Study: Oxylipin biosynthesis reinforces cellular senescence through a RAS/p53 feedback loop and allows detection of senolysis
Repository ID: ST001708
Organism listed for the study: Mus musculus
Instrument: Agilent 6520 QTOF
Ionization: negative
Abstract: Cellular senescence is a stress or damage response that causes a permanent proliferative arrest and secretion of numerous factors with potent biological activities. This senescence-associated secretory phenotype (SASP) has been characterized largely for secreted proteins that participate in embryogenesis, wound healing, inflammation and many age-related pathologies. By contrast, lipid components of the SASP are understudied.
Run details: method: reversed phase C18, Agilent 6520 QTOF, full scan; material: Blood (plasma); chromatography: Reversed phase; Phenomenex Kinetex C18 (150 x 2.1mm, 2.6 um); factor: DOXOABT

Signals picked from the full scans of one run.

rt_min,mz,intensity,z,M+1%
23.32,133.050,1.3e3,-,-
23.34,389.298,3.3e3,-,-
23.34,859.562,1.2e3,-,-
23.36,711.453,1.5e3,-,-
23.36,365.264,1.4e3,-,-
23.36,1112.984,1.3e3,-,-
23.37,157.086,2.7e3,-,-
23.37,137.060,1.7e3,-,-
23.37,489.315,1.7e3,-,-
23.37,173.080,1.3e3,-,-
23.39,441.305,2.0e3,-,-
23.39,738.349,1.9e3,-,-
23.41,221.155,2.2e3,-,-
23.42,165.090,1.8e3,-,-
23.42,181.154,1.5e3,-,-
23.44,667.457,1.5e3,-,-
23.44,431.333,1.2e3,-,-
23.46,409.328,1.8e3,-,-
23.46,495.397,1.4e3,-,-
23.48,96.960,2.5e3,-,-
23.48,85.065,2.2e3,-,-
23.48,89.024,1.5e3,-,-
23.48,165.123,1.2e3,-,-
23.49,215.127,1.5e3,-,-
23.49,457.287,1.4e3,-,-
23.51,145.052,2.7e3,-,-
23.51,305.247,1.7e3,-,-
23.51,321.275,1.2e3,-,-
23.53,365.264,1.9e3,-,-
23.53,143.104,1.7e3,-,-
23.53,200.169,1.2e3,-,-
23.54,745.625,2.1e3,1,38
23.54,696.317,1.4e3,-,-
23.54,585.372,1.3e3,-,-
23.54,475.321,1.2e3,-,-
23.56,725.590,2.1e3,-,-
23.56,185.080,1.5e3,-,-
23.58,722.595,3.3e3,-,-
23.58,195.131,2.4e3,-,-
23.58,159.066,1.6e3,-,-
